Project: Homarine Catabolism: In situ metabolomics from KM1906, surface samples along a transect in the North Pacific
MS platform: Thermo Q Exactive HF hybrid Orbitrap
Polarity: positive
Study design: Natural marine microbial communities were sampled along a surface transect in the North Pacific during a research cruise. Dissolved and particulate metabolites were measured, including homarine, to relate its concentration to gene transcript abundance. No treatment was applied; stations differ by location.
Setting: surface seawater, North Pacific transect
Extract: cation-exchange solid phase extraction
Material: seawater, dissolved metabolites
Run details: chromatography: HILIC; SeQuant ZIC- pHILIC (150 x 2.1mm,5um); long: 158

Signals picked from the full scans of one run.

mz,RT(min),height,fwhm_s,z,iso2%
195.122,18.64,1.5e4,109,-,-
370.982,18.64,1.4e4,11,-,-
172.116,18.67,1.7e4,96,-,-
227.286,18.67,1.6e4,8,-,-
232.114,18.69,2.0e4,69,-,-
179.064,18.70,1.6e4,13,-,-
63.064,18.70,1.5e4,25,-,-
338.870,18.72,2.4e4,12,-,-
207.018,18.72,1.9e4,97,-,-
179.011,18.72,1.6e4,22,-,-
124.041,18.72,1.5e4,10,-,-
175.119,18.75,4.0e4,40,-,-
274.937,18.75,1.6e4,37,-,-
303.903,18.75,1.5e4,32,-,-
447.348,18.78,1.6e4,52,-,-
176.962,18.80,2.0e4,25,-,-
227.282,18.80,1.6e4,15,-,-
184.889,18.80,1.5e4,7,-,-
440.907,18.81,1.9e4,93,-,-
149.117,18.81,1.7e4,47,-,-
289.249,18.83,1.5e4,32,-,-
158.118,18.84,1.6e4,10,-,-
353.906,18.86,1.7e4,22,-,-
380.899,18.88,1.8e4,18,-,-
210.930,18.88,1.6e4,36,-,-
124.041,18.89,2.0e4,28,-,-
506.853,18.89,1.7e4,20,-,-
129.091,18.89,1.5e4,14,-,-
172.133,18.89,1.5e4,13,-,-
117.066,18.89,1.5e4,30,-,-
392.961,18.91,2.1e4,79,-,-
373.947,18.91,1.6e4,31,-,-
198.950,18.91,1.5e4,8,-,-
189.113,18.91,1.4e4,20,-,-
474.894,18.92,6.0e4,149,1,-
395.920,18.92,3.4e4,51,-,-
479.863,18.92,2.8e4,50,-,-
240.142,18.92,1.9e4,18,-,-
73.077,18.92,1.8e4,26,-,-
60.058,18.92,1.8e4,7,-,-
93.070,18.92,1.8e4,68,-,-
456.883,18.92,1.8e4,36,-,-
104.107,18.92,1.8e4,17,-,-
209.154,18.92,1.7e4,18,-,-
370.983,18.92,1.6e4,20,-,-
314.887,18.94,2.0e4,21,-,-
462.147,18.95,1.9e4,113,-,-
300.928,18.95,1.6e4,34,-,-
164.971,18.95,1.5e4,78,-,-
390.965,18.97,2.2e4,91,-,-
124.051,18.97,2.0e4,36,-,-
216.160,18.98,2.1e4,15,-,-
249.185,18.98,1.8e4,17,-,-
480.859,18.98,1.7e4,39,-,-
346.982,18.98,1.6e4,50,-,-
96.056,19.00,7.7e4,14,-,-
97.040,19.00,7.6e4,21,-,-
85.051,19.00,6.2e4,8,-,-
120.056,19.00,5.9e4,12,-,-
137.057,19.00,5.1e4,4,-,-
123.056,19.00,4.7e4,19,-,-
69.045,19.00,4.6e4,13,-,-
97.051,19.00,3.2e4,20,-,-
73.040,19.00,3.1e4,10,-,-
240.069,19.00,2.3e4,5,-,-
86.097,19.00,2.2e4,28,-,-
127.087,19.00,2.1e4,28,-,-
144.081,19.00,2.1e4,24,-,-
98.061,19.00,2.0e4,28,-,-
287.179,19.00,1.8e4,19,-,-
211.062,19.00,1.8e4,85,-,-
105.070,19.00,1.7e4,35,-,-
255.116,19.00,1.6e4,20,-,-
159.022,19.01,4.0e4,13,-,-
70.041,19.01,3.2e4,10,-,-
136.062,19.01,2.7e4,17,-,-
106.066,19.01,2.2e4,6,-,-
213.278,19.01,2.1e4,87,-,-
214.906,19.01,2.1e4,96,-,-
107.967,19.01,2.0e4,24,-,-
127.062,19.01,2.0e4,14,-,-
120.081,19.01,1.8e4,15,-,-
67.042,19.01,1.7e4,13,-,-
108.045,19.01,1.7e4,28,-,-
77.039,19.03,5.6e4,14,-,-
169.086,19.03,1.7e4,179,-,-
96.045,19.05,7.0e4,32,-,-
333.056,19.05,2.3e4,89,-,-
75.094,19.05,1.9e4,29,-,-
179.064,19.05,1.7e4,25,-,-
399.028,19.05,1.5e4,5,-,-
112.087,19.06,2.5e4,54,-,-
375.116,19.06,2.3e4,6,-,-
135.067,19.06,2.1e4,13,-,-
274.937,19.06,1.6e4,5,-,-
141.139,19.08,1.7e4,111,-,-
261.121,19.08,1.7e4,63,-,-
60.058,19.08,1.6e4,37,-,-
209.154,19.08,1.5e4,14,-,-
316.188,19.09,2.1e4,14,-,-
